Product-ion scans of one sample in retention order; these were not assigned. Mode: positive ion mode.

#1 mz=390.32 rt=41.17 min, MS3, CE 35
372.3618 | 100
373.2289 | 50
355.0981 | 35
331.1363 | 27
356.3305 | 13
242.7732 | 7
338.1693 | 6
226.0257 | 5

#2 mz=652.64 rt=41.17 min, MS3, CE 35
530.6533 | 100
579.5113 | 18
244.1637 | 17
522.2602 | 14
635.0933 | 8
566.1111 | 7
531.4428 | 6
570.2783 | 5
643.9940 | 4
434.1630 | 4
557.6176 | 3
245.0697 | 3
637.3978 | 3

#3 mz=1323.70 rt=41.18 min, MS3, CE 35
1305.6573 | 100
1306.7234 | 94
1295.9067 | 57
1160.7570 | 52
1078.6772 | 43
1079.6765 | 37
1061.6481 | 35
1209.5947 | 31
1279.6650 | 27
946.9452 | 27
1226.9707 | 23
910.0999 | 23
1224.8557 | 23
1304.7395 | 22
860.6327 | 22
1278.8534 | 17
916.6084 | 17
599.6537 | 16
1208.1760 | 16
747.6877 | 16
783.4612 | 14
981.4177 | 14
1206.7488 | 14
1208.9380 | 13
551.5320 | 12
1035.9412 | 12
714.4590 | 12
1026.5304 | 11
1110.7917 | 11
1236.9691 | 11
724.1370 | 11
1288.7971 | 10
1055.4813 | 9
520.4402 | 9
820.5907 | 8
423.4031 | 8

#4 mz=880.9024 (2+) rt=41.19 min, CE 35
1043.4951 | 100
718.4347 | 81
1139.5074 | 42
929.4096 | 29
832.3884 | 21
622.2549 | 19
863.1710 | 18
807.5494 | 14
1025.5187 | 13
700.3722 | 10
1196.5544 | 10
604.2863 | 9
1156.6401 | 9
1358.5671 | 8
605.2496 | 8
1412.5629 | 7
1526.7118 | 5
814.4386 | 5
1026.5691 | 4
565.2836 | 3
798.4270 | 3
1283.5952 | 3

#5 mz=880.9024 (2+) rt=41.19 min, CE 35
1043.4839 | 100
718.3685 | 97
1139.4978 | 49
929.4456 | 34
622.2922 | 28
832.3525 | 28
807.5788 | 17
863.0163 | 14
605.3844 | 13
1196.5574 | 11
1025.4578 | 10
1026.6053 | 10
1044.5416 | 10
1358.7758 | 9
700.4658 | 9
1140.6544 | 8
863.7419 | 8
1156.6272 | 8
604.3223 | 7
1283.4706 | 7
719.3076 | 7
1412.5632 | 6
930.4185 | 4
815.4244 | 4
1526.9384 | 4
814.4627 | 4
798.5818 | 3

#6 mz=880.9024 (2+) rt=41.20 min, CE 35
1043.4836 | 100
718.3835 | 92
1139.4824 | 38
1044.4893 | 29
929.4570 | 27
622.2772 | 24
832.3874 | 22
719.3715 | 21
1140.5188 | 16
807.4977 | 16
863.7448 | 14
700.3489 | 12
1025.4960 | 10
1026.5388 | 10
605.3422 | 10
1196.5613 | 9
1358.5370 | 8
1156.5728 | 8
604.3329 | 8
930.5762 | 7
862.9777 | 7
1412.5577 | 6
1526.6908 | 5
833.4471 | 5
1413.6274 | 5
808.1257 | 5
1283.5983 | 5
623.3109 | 4
814.4626 | 4
815.5845 | 4
1359.6600 | 3
1027.5181 | 3

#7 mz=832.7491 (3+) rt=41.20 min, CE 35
1079.2222 | 100
1078.5742 | 65
1983.6544 | 23
1005.3192 | 14
341.2431 | 13
1970.0077 | 10
1955.3021 | 10
1986.0471 | 9
742.5890 | 8
1977.6224 | 8
1993.6161 | 8
1127.3723 | 8
1894.7665 | 6
939.7488 | 4
1916.1705 | 4
1914.0920 | 4

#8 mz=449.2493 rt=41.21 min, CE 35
395.2587 | 100
413.2421 | 94
431.2085 | 92
335.2205 | 57
282.2241 | 5

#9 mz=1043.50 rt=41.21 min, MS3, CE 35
832.5306 | 100
1026.4851 | 30
1025.4719 | 27
896.4526 | 18
879.4882 | 16
695.3411 | 12
831.9242 | 9
809.3628 | 9
1008.5671 | 8
566.4275 | 8
677.4526 | 8
972.5483 | 8
814.5792 | 7
678.3066 | 7
622.3007 | 6
878.7623 | 6
462.4409 | 5
861.4944 | 5
478.1257 | 4
484.5698 | 4
914.6094 | 4
792.4312 | 3
815.6428 | 3
746.4459 | 3
660.3212 | 3
480.4333 | 3

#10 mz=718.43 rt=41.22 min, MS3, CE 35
700.2681 | 100
534.2905 | 66
682.2407 | 25
569.1544 | 17
690.3118 | 15
516.2852 | 14
587.2043 | 12
498.2360 | 9
672.3110 | 7
551.2170 | 7
603.2469 | 6
629.4077 | 4

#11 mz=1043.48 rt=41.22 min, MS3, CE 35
832.4043 | 100
1026.6212 | 20
1025.5303 | 15
668.4068 | 8
809.4746 | 8
879.6526 | 8
678.4286 | 8
896.5143 | 7
878.6270 | 7
1007.5164 | 7
814.4303 | 6
792.4535 | 5
815.4030 | 5
990.4099 | 4
861.4769 | 4
796.2887 | 4
1008.6042 | 4
677.3543 | 3
466.2040 | 3
660.3412 | 3

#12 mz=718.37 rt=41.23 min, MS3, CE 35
700.4898 | 100
534.3187 | 64
516.2704 | 20
682.3832 | 20
587.3117 | 15
569.3979 | 14
672.3704 | 13
551.3903 | 11
690.4548 | 9
699.8592 | 7
603.6351 | 5
550.7480 | 5
601.2144 | 5
629.3892 | 4
498.3318 | 4
654.5981 | 3
664.3976 | 3
404.2995 | 3
419.2205 | 3

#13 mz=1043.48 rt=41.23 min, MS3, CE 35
832.3802 | 100
1025.4673 | 25
1026.4093 | 14
1007.3794 | 9
809.4196 | 9
879.4646 | 8
814.3982 | 7
677.3729 | 6
896.6343 | 6
815.4430 | 5
1008.3831 | 5
695.3781 | 4
775.6357 | 4
878.6494 | 4
604.9093 | 4
792.5095 | 4
479.3812 | 4
405.2181 | 3
861.3398 | 3
598.4032 | 3

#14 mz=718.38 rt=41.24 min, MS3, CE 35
700.4010 | 100
534.3400 | 54
682.3547 | 22
587.2406 | 12
569.1431 | 10
516.3094 | 10
690.3508 | 9
498.2726 | 8
629.2100 | 6
551.1383 | 5
672.2897 | 4
419.2709 | 4
404.4016 | 4
603.2661 | 4
605.2926 | 3

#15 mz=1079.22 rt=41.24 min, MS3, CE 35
973.6591 | 100
1064.8022 | 70
1060.9613 | 61
1056.5687 | 42
1061.7842 | 30
1014.4966 | 21
952.7732 | 19
1022.3380 | 17
1013.2061 | 15
1015.3516 | 14
914.6648 | 14
1023.6298 | 14
1047.4902 | 13
1005.0645 | 13
1000.9644 | 12
930.7174 | 12
996.5088 | 11
965.0629 | 11
1029.8845 | 10
1048.4001 | 10
928.4247 | 9
915.7477 | 9
909.6497 | 9
980.6901 | 9
1021.4803 | 8
964.2795 | 8
849.8975 | 7
1065.6995 | 7
363.0914 | 7
918.6403 | 7
949.9690 | 7
1020.2474 | 7
956.5210 | 7
1004.2249 | 6
1055.4919 | 6
991.5801 | 6

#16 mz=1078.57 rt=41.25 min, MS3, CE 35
973.7786 | 100
1064.7327 | 84
1061.0645 | 50
1055.8719 | 36
1014.7319 | 23
973.1697 | 21
1061.7078 | 21
930.8741 | 20
909.4922 | 19
1056.6483 | 17
958.2466 | 15
964.9750 | 13
1022.0195 | 12
1011.3545 | 12
1013.4960 | 12
1004.5393 | 12
966.2676 | 12
868.0110 | 11
955.3840 | 11
897.5524 | 11
1030.1115 | 10
1047.2354 | 10
874.4893 | 10
914.6749 | 9
698.2829 | 9
952.5773 | 8
1030.8674 | 8
670.4969 | 8
1005.7046 | 8
792.4114 | 7
1000.2061 | 7
921.8088 | 7
918.0934 | 7
927.5239 | 7
770.0551 | 6
1040.7288 | 6

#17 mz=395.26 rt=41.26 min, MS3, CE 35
335.2047 | 100
178.0063 | 12
307.2672 | 10
289.1385 | 9
317.0694 | 4

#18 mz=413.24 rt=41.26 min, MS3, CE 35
395.2775 | 100
335.1673 | 40
353.5203 | 5
254.0739 | 4

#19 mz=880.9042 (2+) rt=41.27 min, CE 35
1043.5297 | 100
718.3559 | 77
1139.5131 | 50
929.3833 | 29
832.5075 | 25
622.2874 | 20
863.2372 | 19
1025.5386 | 16
807.4481 | 14
700.3494 | 12
1156.5360 | 11
1196.5642 | 9
1358.7367 | 9
605.3724 | 8
1026.6108 | 8
1412.6281 | 7
604.3513 | 7
1283.7284 | 6
1526.7479 | 5
798.4839 | 5
814.4883 | 5
1271.4525 | 4
565.1358 | 3
403.2064 | 3
815.4206 | 3

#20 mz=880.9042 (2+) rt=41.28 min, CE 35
1043.5083 | 100
718.3771 | 84
1139.4910 | 42
929.3911 | 31
622.3281 | 21
832.4976 | 20
807.4315 | 18
863.2333 | 13
700.3297 | 12
605.3091 | 11
1412.6439 | 10
1025.4922 | 10
1156.5088 | 10
1026.4919 | 8
1526.7599 | 7
1196.5337 | 7
1358.5415 | 7
1283.6459 | 6
604.3220 | 6
1044.5992 | 5
1140.5796 | 5
814.4483 | 4
719.5065 | 4
815.4232 | 4
798.3730 | 3
587.2693 | 3

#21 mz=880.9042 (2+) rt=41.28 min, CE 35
1043.5085 | 100
718.3568 | 82
1139.5940 | 41
1044.5197 | 32
929.3731 | 30
832.4350 | 28
807.6746 | 27
622.3069 | 24
719.4450 | 21
1140.6541 | 16
863.2805 | 14
700.3621 | 12
1026.5277 | 12
605.3211 | 12
930.5376 | 11
1025.4800 | 10
1156.5870 | 9
1358.5437 | 9
1196.5226 | 7
833.4345 | 6
1412.6444 | 6
1526.7631 | 5
815.5459 | 5
1283.4916 | 4
864.1566 | 4
604.3232 | 4
1138.9623 | 4
565.2952 | 4
1121.7362 | 4
814.3812 | 4
1359.5211 | 4
1527.7574 | 4
1413.6676 | 4
623.3367 | 4
1197.6262 | 4
798.7536 | 4

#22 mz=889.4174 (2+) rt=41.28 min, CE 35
868.6894 | 100
765.2870 | 84
781.1945 | 82
1033.4574 | 57
780.5341 | 56
766.0500 | 51
870.9550 | 38
1175.6455 | 37
779.9055 | 32
772.2824 | 27
726.5262 | 26
699.9025 | 25
857.2925 | 25
847.2523 | 22
860.7935 | 19
415.4761 | 18
1769.1737 | 18
796.6795 | 15
1166.0510 | 13
1450.9913 | 11
1728.5198 | 10
840.6108 | 10
1755.8329 | 10
1771.4347 | 10
1745.7128 | 10
1027.3569 | 10
1779.1537 | 10
716.2473 | 9
1762.3165 | 9
1739.0492 | 9
799.0588 | 8
1583.8824 | 8
1774.2513 | 7
760.2921 | 6
1752.2927 | 6
1583.0938 | 6

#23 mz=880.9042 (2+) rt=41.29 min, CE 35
1044.5347 | 100
718.3476 | 82
719.4178 | 66
1043.4885 | 65
1140.5869 | 45
930.4644 | 34
808.0251 | 27
622.2829 | 26
1139.6067 | 25
1045.5294 | 23
929.5112 | 22
832.3958 | 21
833.4437 | 21
1026.5204 | 19
605.3149 | 17
864.2571 | 16
1141.5725 | 15
863.4634 | 14
1157.5974 | 12
720.4024 | 12
700.4265 | 11
1413.7678 | 11
623.2728 | 10
604.2906 | 9
1027.5199 | 9
1197.6360 | 9
1025.4858 | 8
1284.5736 | 8
701.3449 | 8
1527.6937 | 7
815.4343 | 7
1156.5349 | 6
1359.7242 | 6
606.4081 | 5
931.4843 | 5
1358.6884 | 5

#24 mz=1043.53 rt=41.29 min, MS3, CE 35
832.4608 | 100
1026.4628 | 24
1025.6484 | 22
814.4084 | 14
809.3688 | 11
1025.0444 | 9
695.4971 | 8
1007.5725 | 8
878.3656 | 7
879.4880 | 7
815.3214 | 7
896.5516 | 7
622.4191 | 6
792.3866 | 6
774.3196 | 6
462.4261 | 6
862.3607 | 5
1008.6243 | 5
667.5735 | 5
946.6407 | 4
668.4869 | 4
678.3187 | 4
861.2860 | 4
764.7716 | 4
650.2836 | 3

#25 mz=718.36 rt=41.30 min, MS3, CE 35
700.3740 | 100
534.3605 | 50
569.2247 | 16
516.3868 | 14
682.3048 | 13
551.1969 | 8
690.5159 | 8
587.2387 | 7
629.2302 | 6
498.3059 | 6
672.3102 | 6

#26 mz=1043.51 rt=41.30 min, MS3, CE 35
832.4658 | 100
1025.5112 | 17
1026.5293 | 11
695.3597 | 10
809.4861 | 8
879.4467 | 6
896.5192 | 6
677.6066 | 5
484.4554 | 5
814.3763 | 5
1008.5481 | 5
878.5171 | 4
815.3269 | 4
792.3553 | 4
598.1428 | 4
1007.4961 | 4
650.5568 | 3
774.8624 | 3

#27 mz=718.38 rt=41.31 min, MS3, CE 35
700.3171 | 100
534.3045 | 56
682.3497 | 20
516.2482 | 15
569.2405 | 13
690.4382 | 10
587.3030 | 8
603.2167 | 8
498.2214 | 7
611.3763 | 5
551.1537 | 5
629.2458 | 5
672.3467 | 4
664.2875 | 3

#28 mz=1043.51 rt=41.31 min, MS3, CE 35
832.4026 | 100
1026.5708 | 22
1025.4854 | 20
814.4421 | 13
896.3789 | 11
695.3961 | 10
809.5219 | 6
1008.3234 | 5
678.2134 | 5
791.6439 | 5
815.4310 | 4
677.3204 | 4
946.5573 | 4
622.3954 | 3
879.4606 | 3

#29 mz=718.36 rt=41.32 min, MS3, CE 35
700.3381 | 100
534.3453 | 55
682.3344 | 25
516.1364 | 12
569.1076 | 12
587.2936 | 9
690.3765 | 9
672.3437 | 8
498.2050 | 7
629.2896 | 5
647.2798 | 3

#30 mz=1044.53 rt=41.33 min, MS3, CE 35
833.4111 | 100
832.5376 | 31
1027.5649 | 30
1026.5115 | 29
1009.3550 | 16
897.5039 | 13
815.6459 | 9
810.3909 | 9
678.4001 | 9
696.4663 | 8
880.4840 | 6
792.5226 | 6
677.5860 | 5
599.5490 | 5
650.3135 | 5
879.3298 | 5
947.3981 | 5
566.3179 | 4
695.3131 | 4
567.5465 | 4
598.7031 | 4
466.0818 | 3
814.2430 | 3
991.7458 | 3
406.3335 | 3
606.2621 | 3

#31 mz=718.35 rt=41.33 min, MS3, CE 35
700.3621 | 100
534.3290 | 85
569.2187 | 24
682.2956 | 20
516.3373 | 12
587.2776 | 11
690.4235 | 6
498.2670 | 6
672.6352 | 5
601.3158 | 5
603.4089 | 5
629.2383 | 4
605.4034 | 4
551.1774 | 4
470.3333 | 4
523.2790 | 4
541.4052 | 3
621.2360 | 3
422.1812 | 3

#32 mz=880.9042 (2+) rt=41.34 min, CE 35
1043.4653 | 100
718.3353 | 77
1139.6918 | 45
929.4746 | 30
863.2418 | 25
832.5344 | 24
622.2646 | 20
807.4236 | 16
1025.5111 | 15
1156.6509 | 11
700.3691 | 11
1358.5632 | 10
604.2729 | 9
1026.6005 | 9
605.3486 | 9
1196.6682 | 9
1412.6749 | 7
1139.0190 | 7
1283.5623 | 6
1526.6748 | 6
798.4371 | 5
814.4476 | 5
1271.6454 | 3
565.3811 | 3

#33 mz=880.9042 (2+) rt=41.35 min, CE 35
1043.4601 | 100
718.3248 | 85
1139.5598 | 41
929.3867 | 29
832.4059 | 23
622.2435 | 23
807.4373 | 17
863.4614 | 12
700.3528 | 10
1025.6058 | 10
1026.5828 | 9
1156.6256 | 9
605.3898 | 9
1196.6250 | 8
1358.4955 | 8
604.3212 | 7
1412.5787 | 7
1044.4742 | 7
1526.7382 | 6
1283.6140 | 5
1140.6487 | 4
815.5472 | 4
862.8242 | 3
565.3591 | 3

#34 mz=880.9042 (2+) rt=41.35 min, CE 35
1043.5084 | 100
718.3769 | 90
1139.4958 | 42
1044.5328 | 33
929.4255 | 31
832.4682 | 31
622.2774 | 24
807.7009 | 23
719.4330 | 21
863.2708 | 18
1140.5709 | 17
700.3521 | 14
1025.5955 | 13
605.2766 | 12
1196.5389 | 10
1156.6132 | 10
930.4196 | 9
604.2838 | 9
1026.5847 | 9
833.5147 | 7
1412.5692 | 7
798.7057 | 6
1283.5983 | 6
1358.5348 | 6
864.0120 | 5
565.2943 | 5
1359.5494 | 4
814.4799 | 4
1526.7059 | 4
815.5255 | 4
1413.6296 | 3
403.2148 | 3

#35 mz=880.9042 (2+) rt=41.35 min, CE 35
1044.4984 | 100
718.3242 | 89
1043.5079 | 85
719.3768 | 73
1140.5554 | 47
622.2845 | 31
930.4838 | 30
1139.4976 | 27
807.9239 | 25
929.4016 | 24
863.7897 | 24
833.4559 | 23
832.4252 | 22
1026.5557 | 21
1045.5461 | 19
1197.5425 | 16
605.3244 | 16
1141.6145 | 14
720.4670 | 13
623.2996 | 12
604.2433 | 10
1025.5854 | 10
700.3555 | 9
1027.5962 | 9
1157.7126 | 9
1527.6740 | 9
606.2830 | 9
1359.5085 | 9
701.4767 | 8
1156.6726 | 8
1413.7041 | 8
1284.6982 | 6
1358.6002 | 6
864.5826 | 6
565.3792 | 6
808.6133 | 6

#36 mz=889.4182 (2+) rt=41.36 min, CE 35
780.5588 | 100
870.7103 | 58
765.7308 | 57
764.7263 | 16
726.3382 | 13
919.6923 | 11
1003.7485 | 11
1006.7899 | 11
871.8420 | 10
798.5941 | 9
845.0674 | 9
1194.6355 | 8
699.9327 | 8
986.8514 | 8
732.5187 | 7
796.9547 | 7
867.6483 | 7
966.9761 | 7
715.2922 | 7
879.9379 | 6
781.4460 | 5
823.2905 | 5
814.3260 | 5
682.5422 | 5
835.1858 | 5
862.2548 | 5
1229.2524 | 5
956.6442 | 5
866.3972 | 5
779.2913 | 4
1185.3341 | 4
727.1784 | 4
611.5345 | 4
813.4163 | 4
847.4142 | 4
733.6365 | 4

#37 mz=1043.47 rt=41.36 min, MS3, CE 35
832.4595 | 100
1025.6011 | 31
1026.4945 | 16
879.5663 | 9
896.4919 | 8
677.7709 | 8
622.4014 | 6
814.3427 | 6
695.4196 | 6
809.6017 | 6
792.4736 | 6
1008.4873 | 5
764.1345 | 5
791.4421 | 4
580.8853 | 4
774.3870 | 4
878.5079 | 4
1007.7794 | 4
462.2169 | 4
815.6522 | 4
566.6165 | 3
797.5155 | 3

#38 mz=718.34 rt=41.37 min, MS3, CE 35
700.4460 | 100
534.3330 | 68
682.3900 | 23
569.2314 | 18
690.3715 | 16
587.1794 | 15
516.2122 | 11
672.3760 | 7
498.3590 | 7
601.4116 | 6
551.3074 | 6
603.5455 | 5
673.7033 | 3
314.1271 | 3
629.1496 | 3

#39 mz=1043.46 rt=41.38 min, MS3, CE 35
832.4229 | 100
1025.5624 | 24
1026.5676 | 18
695.4095 | 12
896.4771 | 6
878.5167 | 6
809.4622 | 6
814.3007 | 5
677.4348 | 5
815.3190 | 5
1008.3792 | 5
484.4135 | 4
678.3642 | 4
879.6740 | 4
990.6094 | 4
792.6360 | 3
861.6339 | 3
774.4412 | 3
581.2213 | 3

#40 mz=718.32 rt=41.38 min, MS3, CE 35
700.3309 | 100
534.3651 | 56
682.3765 | 23
569.1380 | 12
516.2728 | 10
690.3134 | 10
629.2741 | 8
586.9130 | 8
498.1392 | 6
587.5256 | 5
551.2563 | 4

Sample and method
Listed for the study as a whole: food metagenome, blank sample
Mass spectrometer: LTQ-FT (Thermo Fisher Scientific)
Run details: organism: food metagenome; food: Lactic acid bacteria beverages
Dataset: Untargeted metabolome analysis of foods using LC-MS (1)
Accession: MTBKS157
